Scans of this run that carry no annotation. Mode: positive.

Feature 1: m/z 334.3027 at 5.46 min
strong (>30%): 149.059
medium (5-30%): 105.034 106.036 148.127 150.065 264.245 281.247 299.255 314.199 332.323

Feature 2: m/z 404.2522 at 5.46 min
strong (>30%): 191.107 237.148 238.151
medium (5-30%): 107.048 135.080 161.095 173.094 192.108 201.149 299.236

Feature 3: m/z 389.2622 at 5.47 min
strong (>30%): 191.109 237.147
medium (5-30%): 115.052 135.078 149.024 173.100 174.099 184.065 245.133 371.241

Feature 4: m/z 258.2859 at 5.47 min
strong (>30%): 103.077 117.090 161.096 173.152 187.168 215.907 239.144
medium (5-30%): 109.100 111.086 118.096

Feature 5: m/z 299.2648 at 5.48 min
strong (>30%): 257.247
medium (5-30%): 103.075 109.101 153.128 194.051 239.233 243.208 258.250 275.257 276.264

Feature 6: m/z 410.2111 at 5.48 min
strong (>30%): 149.094 155.156 166.006 177.095 193.105 219.171 375.223 390.701 407.278 408.236

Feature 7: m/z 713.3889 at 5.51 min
strong (>30%): 97.068 101.057 143.111 245.950 273.166 303.172 441.218 591.970 710.405 711.402

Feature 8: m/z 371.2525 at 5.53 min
strong (>30%): 97.102 127.111 171.099 189.111 227.122
medium (5-30%): 125.096 190.122 195.132 207.043 369.351

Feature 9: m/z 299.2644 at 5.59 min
strong (>30%): 257.248
medium (5-30%): 97.101 159.135 173.130 237.217 239.236 245.228 258.250 275.257 276.260

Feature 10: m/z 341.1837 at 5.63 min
strong (>30%): 191.107
medium (5-30%): 105.069 107.048 117.069 132.056 133.064 135.082 173.099 192.111 325.148

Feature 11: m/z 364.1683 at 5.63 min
strong (>30%): 93.067 135.043 149.025 191.103 206.148 245.118 249.144 267.164 285.277 331.223

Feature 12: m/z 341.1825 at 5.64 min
strong (>30%): 163.074 173.096 191.107 325.145
medium (5-30%): 105.033 133.065 135.083 192.110 255.231 339.279

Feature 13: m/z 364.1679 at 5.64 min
strong (>30%): 107.050 111.115 121.103 157.083 164.080 165.085 210.124 225.106 263.066 341.125

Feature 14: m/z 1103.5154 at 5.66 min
strong (>30%): 107.054 193.121 199.141 249.166 261.141 371.191 566.392 740.472 863.794 1101.605

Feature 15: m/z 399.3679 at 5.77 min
strong (>30%): 296.296
medium (5-30%): 109.099 297.300 399.363
weak (<5%): 130.162 191.145 209.113 259.092 298.293 383.316

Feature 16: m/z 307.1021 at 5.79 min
strong (>30%): 291.195
medium (5-30%): 135.078 153.087 163.076 165.092 179.109 245.186 263.201 273.184 292.200

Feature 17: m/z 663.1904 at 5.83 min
strong (>30%): 337.105
medium (5-30%): 119.092 121.042 137.128 165.128 171.114 325.703 335.128 338.105 661.367

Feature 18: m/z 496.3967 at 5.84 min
strong (>30%): 104.107 184.074
medium (5-30%): 95.088 125.006 137.159 239.126 277.833 313.276 441.706 487.859

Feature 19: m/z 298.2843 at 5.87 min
strong (>30%): 257.249 275.257
medium (5-30%): 103.074 109.103 125.135 137.132 143.109 222.032 239.237 258.249

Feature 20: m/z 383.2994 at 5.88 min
strong (>30%): 130.049 147.078 237.221
medium (5-30%): 129.067 135.116 148.080 254.254 341.237 366.268 381.273

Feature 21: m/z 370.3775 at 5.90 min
strong (>30%): 120.105 120.902 129.069 139.991 163.083 185.043 258.060 261.218 270.074 285.008

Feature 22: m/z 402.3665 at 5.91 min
strong (>30%): 283.264
medium (5-30%): 147.119 161.096 173.096 234.107 241.160 323.683 326.167 360.305 400.074

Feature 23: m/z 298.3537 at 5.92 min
strong (>30%): 257.247
medium (5-30%): 95.087 97.068 109.101 219.208 239.236 258.251 275.259 276.260 277.267

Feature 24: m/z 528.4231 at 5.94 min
strong (>30%): 511.380 512.387
medium (5-30%): 125.096 133.088 149.065 177.114 229.218 371.228 513.385 523.381

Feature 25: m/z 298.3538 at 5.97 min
strong (>30%): 257.248
medium (5-30%): 96.091 109.100 163.154 219.211 239.238 240.240 253.091 258.250 275.256

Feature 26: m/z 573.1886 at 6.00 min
strong (>30%): 115.952 166.090 223.079 243.161 337.776 341.238 382.233 393.240 527.978 541.296

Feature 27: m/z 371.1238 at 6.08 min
strong (>30%): 105.033 163.076 283.264
medium (5-30%): 106.036 164.079 196.967 284.267 295.044 309.095 369.353

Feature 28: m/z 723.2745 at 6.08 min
strong (>30%): 381.110 382.112
medium (5-30%): 383.110
weak (<5%): 249.059 272.304 378.222 384.118 384.204 644.284 719.374

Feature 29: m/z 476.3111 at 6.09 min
strong (>30%): 191.107
medium (5-30%): 105.037 107.051 135.080 173.097 175.103 192.115 309.207 310.210 459.266

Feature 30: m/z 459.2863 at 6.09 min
strong (>30%): 191.107
medium (5-30%): 105.033 135.080 163.076 173.095 192.115 309.204 316.002 323.165 338.044

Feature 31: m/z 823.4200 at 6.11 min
strong (>30%): 365.134 481.255
medium (5-30%): 161.007 273.023 334.924 367.144 448.160 474.073 482.260 807.026

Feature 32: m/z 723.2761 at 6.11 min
strong (>30%): 381.110
medium (5-30%): 190.129 302.210 334.106 365.140 379.179 382.112 383.108 384.110 454.746

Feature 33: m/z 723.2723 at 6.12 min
strong (>30%): 381.110
medium (5-30%): 382.115 383.109
weak (<5%): 105.035 191.104 192.114 307.190 384.111 414.081 433.219

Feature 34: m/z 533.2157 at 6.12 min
strong (>30%): 362.128
medium (5-30%): 105.034 163.076 319.041 363.130 381.097 399.110 503.135 504.138 521.146

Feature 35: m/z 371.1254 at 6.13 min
strong (>30%): 105.033 163.075 283.263
medium (5-30%): 91.058 164.077 192.017 209.024 234.235 293.035 369.155

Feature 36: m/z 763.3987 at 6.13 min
strong (>30%): 421.233 422.235
medium (5-30%): 146.983 203.045 321.139 365.136 366.138 421.295 435.088 437.091

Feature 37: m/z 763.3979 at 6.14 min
strong (>30%): 421.232 422.235
medium (5-30%): 221.053 365.136 423.090 423.240
weak (<5%): 197.012 321.145 437.089 761.232

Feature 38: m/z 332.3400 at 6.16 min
strong (>30%): 149.062
medium (5-30%): 91.055 106.050 119.083 150.069 227.091 231.214 232.919 240.265 313.207

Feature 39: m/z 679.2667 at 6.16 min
strong (>30%): 365.135
medium (5-30%): 237.147 337.105 338.102 355.206 357.149 366.141 652.929 673.032 676.426

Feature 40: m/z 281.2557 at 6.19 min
strong (>30%): 93.069 109.102 121.102 161.133 163.148 165.128 237.227 245.225 262.228 263.241

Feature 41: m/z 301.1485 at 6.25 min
strong (>30%): 107.085 125.129 240.235 245.084 257.249 258.254 276.264 283.272
medium (5-30%): 110.099 124.117

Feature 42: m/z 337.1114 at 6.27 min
strong (>30%): 116.971 131.085 210.161 271.101 275.149 275.261 292.120 319.191 335.126 335.208

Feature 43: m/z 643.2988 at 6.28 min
strong (>30%): 365.136
medium (5-30%): 133.089 139.150 163.073 274.945 301.136 366.138 367.143 386.866 641.415

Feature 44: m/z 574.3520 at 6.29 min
strong (>30%): 149.023 205.086 279.158 301.142
medium (5-30%): 121.029 150.026 206.089 280.164 281.164 557.337

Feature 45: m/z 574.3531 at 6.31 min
strong (>30%): 149.023 205.086 279.159 301.142
medium (5-30%): 150.025 167.031 206.089 227.127 280.163 369.227

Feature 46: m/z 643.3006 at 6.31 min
strong (>30%): 365.137
medium (5-30%): 156.096 157.121 201.169 207.046 287.173 366.139 368.236 508.104 627.436

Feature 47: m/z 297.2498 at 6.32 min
strong (>30%): 257.248
medium (5-30%): 95.084 103.076 163.145 169.123 191.144 258.249 275.258 279.230 280.239

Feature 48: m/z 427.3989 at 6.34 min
strong (>30%): 324.325
medium (5-30%): 147.076 189.124 236.162 238.173 244.014 257.245 325.328 346.177 388.404

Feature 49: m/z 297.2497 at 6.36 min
strong (>30%): 257.247 275.257
medium (5-30%): 109.100 124.123 169.124 233.232 258.252 276.264 279.232 280.240

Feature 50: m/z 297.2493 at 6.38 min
strong (>30%): 183.137 251.235 257.247 275.258
medium (5-30%): 103.074 141.128 169.161 239.240 258.250 279.234

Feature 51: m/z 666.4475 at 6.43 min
strong (>30%): 184.073
medium (5-30%): 125.000 173.130 242.947 286.998 292.851 439.211 503.380 663.469 664.447

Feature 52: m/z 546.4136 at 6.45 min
strong (>30%): 403.232 529.374 530.379 543.441
medium (5-30%): 133.085 291.227 335.255 404.234 485.353 526.508

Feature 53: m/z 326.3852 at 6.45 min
strong (>30%): 285.280 286.285 287.283 317.308
medium (5-30%): 121.062 135.078 166.087 184.105 195.178 267.267

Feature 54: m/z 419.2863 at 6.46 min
strong (>30%): 99.055 105.035 123.113 163.078 164.092 174.149 213.152 381.349 397.905
medium (5-30%): 99.088

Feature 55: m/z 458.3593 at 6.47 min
strong (>30%): 315.180 441.322
medium (5-30%): 105.066 133.085 263.238 291.231 316.183 369.159 442.325 458.356

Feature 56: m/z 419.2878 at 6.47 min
strong (>30%): 163.075 221.119
medium (5-30%): 97.098 106.038 118.977 165.092 171.121 177.177 248.253 273.157

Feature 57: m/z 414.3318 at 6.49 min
strong (>30%): 271.154 397.301
medium (5-30%): 133.083 165.093 172.942 272.159 273.168 291.231 369.161 398.298

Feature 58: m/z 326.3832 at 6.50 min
strong (>30%): 285.277 326.380
medium (5-30%): 121.064 129.092 183.098 186.225 199.043 223.208 286.279 303.290

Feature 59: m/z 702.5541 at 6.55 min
strong (>30%): 177.116 205.085 327.205 365.129 387.253 459.290 524.070 685.515 686.520 700.534

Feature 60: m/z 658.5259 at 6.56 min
strong (>30%): 119.084 265.169 271.261 482.380 500.395 640.431 641.482 644.443
medium (5-30%): 157.103 327.223

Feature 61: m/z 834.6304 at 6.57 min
strong (>30%): 116.065 137.091 159.098 221.138 231.139 241.091 283.188 318.936 353.219 542.013

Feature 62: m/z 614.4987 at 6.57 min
strong (>30%): 109.102 309.191 337.103 415.250 595.440 597.453
medium (5-30%): 119.085 183.214 406.321 447.357

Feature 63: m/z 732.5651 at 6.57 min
strong (>30%): 133.089 165.090 213.216 214.224 371.172 397.235 715.525 716.522 729.533 730.550

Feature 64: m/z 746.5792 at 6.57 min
strong (>30%): 483.365 484.374
medium (5-30%): 171.104 275.169 346.777 353.219 485.370 610.347 729.529 730.521

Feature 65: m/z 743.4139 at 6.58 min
strong (>30%): 483.369 484.373
medium (5-30%): 125.101 172.109 227.131 313.270 485.380 729.538 730.529 740.514

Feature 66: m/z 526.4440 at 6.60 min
strong (>30%): 133.087 177.110 327.200 509.403
medium (5-30%): 183.209 199.122 265.168 315.286 510.408 511.423

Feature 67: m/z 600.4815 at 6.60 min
strong (>30%): 583.442 584.443
medium (5-30%): 177.112 240.120 257.251 301.271 452.384 503.320 571.376 594.920

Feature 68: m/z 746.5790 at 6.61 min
strong (>30%): 483.369 484.373 729.536
medium (5-30%): 125.107 137.135 189.108 313.272 485.368 616.246 730.533

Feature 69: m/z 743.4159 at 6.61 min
strong (>30%): 483.368 484.374 729.540
medium (5-30%): 131.085 133.087 159.108 239.144 401.060 428.167 721.412

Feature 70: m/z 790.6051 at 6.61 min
strong (>30%): 159.113 221.143 244.179 271.260 275.205 283.272 618.662 649.454 773.553 787.497

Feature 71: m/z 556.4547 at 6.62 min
strong (>30%): 177.111 539.416 540.423
medium (5-30%): 133.085 221.134 257.248 371.230 372.232 541.413 549.887

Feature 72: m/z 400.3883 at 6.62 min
strong (>30%): 311.295
medium (5-30%): 95.088 141.020 212.856 231.135 246.100 255.212 285.212 312.299 381.351

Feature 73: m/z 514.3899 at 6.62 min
strong (>30%): 505.864 512.413
medium (5-30%): 133.085 327.198 415.259 417.226 495.390 506.363 506.866 508.335

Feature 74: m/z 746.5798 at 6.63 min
strong (>30%): 157.086 177.116 221.135 280.175 353.256 447.340 483.368 484.379 729.527 730.534

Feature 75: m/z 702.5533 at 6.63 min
strong (>30%): 133.086 177.113 190.129 199.138 201.112 245.140 309.203 685.508 686.513 697.424

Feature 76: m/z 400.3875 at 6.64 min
strong (>30%): 311.295 312.297
medium (5-30%): 116.104 125.142 127.996 166.087 255.142 291.231 313.290 357.236

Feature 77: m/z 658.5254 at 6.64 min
strong (>30%): 641.488 642.497
medium (5-30%): 133.088 143.084 152.994 207.048 219.127 350.965 364.776 389.314

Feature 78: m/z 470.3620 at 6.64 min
strong (>30%): 451.364 461.838 468.388
medium (5-30%): 133.086 362.227 370.733 452.367 462.338 464.314 464.816

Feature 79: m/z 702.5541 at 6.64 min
strong (>30%): 133.083 135.106 138.087 177.121 221.143 225.177 271.263 649.484 685.505 686.517

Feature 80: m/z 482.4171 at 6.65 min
strong (>30%): 283.177 465.379
medium (5-30%): 133.085 177.114 195.126 199.122 271.264 431.318 466.384 467.383

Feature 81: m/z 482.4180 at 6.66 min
strong (>30%): 283.175 465.377 466.382
medium (5-30%): 133.086 177.113 183.211 271.266 284.180 315.288 467.387

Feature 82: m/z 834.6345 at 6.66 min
strong (>30%): 252.156 255.094 281.244 365.133 464.332 563.155 578.278 635.382 817.595 818.596

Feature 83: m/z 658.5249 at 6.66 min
strong (>30%): 133.087 183.214 201.140 309.187 315.288 415.267 459.282 641.484 642.486
medium (5-30%): 327.068

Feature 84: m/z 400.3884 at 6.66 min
strong (>30%): 311.295
medium (5-30%): 100.939 117.091 129.015 133.084 166.090 251.030 277.055 295.132 307.173

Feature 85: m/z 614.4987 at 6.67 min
strong (>30%): 133.088 597.459
medium (5-30%): 161.117 177.114 221.139 309.192 405.344 415.253 598.461 599.466

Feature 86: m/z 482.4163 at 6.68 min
strong (>30%): 283.175 465.377
medium (5-30%): 133.082 177.112 221.132 271.257 285.199 377.326 463.359 466.383

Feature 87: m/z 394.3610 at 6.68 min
strong (>30%): 195.122 377.326
medium (5-30%): 133.085 141.110 149.026 175.084 177.112 202.898 227.238 378.329

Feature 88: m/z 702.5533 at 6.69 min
strong (>30%): 685.511 686.516
medium (5-30%): 133.085 177.113 183.214 221.143 271.266 315.288 503.315 504.319

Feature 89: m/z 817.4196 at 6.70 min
strong (>30%): 177.091 178.091 201.114 377.193 441.207 442.217 495.256 545.236 599.292 696.367

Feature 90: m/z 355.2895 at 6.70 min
strong (>30%): 152.100 179.138 183.171 198.056 234.101 251.125 277.214 292.715 313.297 331.260

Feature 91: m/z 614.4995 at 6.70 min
strong (>30%): 597.457
medium (5-30%): 109.063 133.088 221.140 315.289 325.193 415.250 416.258 598.463 599.461

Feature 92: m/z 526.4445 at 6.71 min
strong (>30%): 327.201 509.404
medium (5-30%): 133.087 177.110 189.124 221.137 315.291 328.207 510.410 511.417

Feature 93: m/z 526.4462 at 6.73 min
strong (>30%): 327.203 328.207 509.404 510.405
medium (5-30%): 133.084 183.207 221.137 265.171 315.291 329.220

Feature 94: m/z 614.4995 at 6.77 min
strong (>30%): 415.250 597.458 598.462
medium (5-30%): 133.084 177.114 183.210 265.167 271.262 371.227 416.250

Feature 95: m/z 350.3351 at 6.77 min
strong (>30%): 151.096
medium (5-30%): 111.120 127.152 133.084 152.098 183.209 284.125 323.174 333.301 341.190

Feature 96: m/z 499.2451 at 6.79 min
strong (>30%): 177.091
medium (5-30%): 105.033 106.038 178.093 193.118 377.197 378.198
weak (<5%): 123.045 131.071 179.103

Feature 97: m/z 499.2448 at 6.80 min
strong (>30%): 177.091
medium (5-30%): 105.034 123.046 178.093 377.195
weak (<5%): 106.036 378.197 435.344 445.332 463.355

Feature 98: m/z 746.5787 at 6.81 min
strong (>30%): 177.105 441.269 547.334 729.538 730.539 731.534
medium (5-30%): 135.101 351.092 353.215 548.331

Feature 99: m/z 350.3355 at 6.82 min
strong (>30%): 151.097
medium (5-30%): 113.135 133.087 152.099 183.208 333.298
weak (<5%): 107.072 127.150 155.114 334.304

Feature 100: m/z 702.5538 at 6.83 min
strong (>30%): 133.088 177.109 183.208 227.133 265.163 503.306 685.507 686.508
medium (5-30%): 315.291 700.514

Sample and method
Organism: Homo sapiens
Instrument: maXis
Sample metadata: material: skin swab
Data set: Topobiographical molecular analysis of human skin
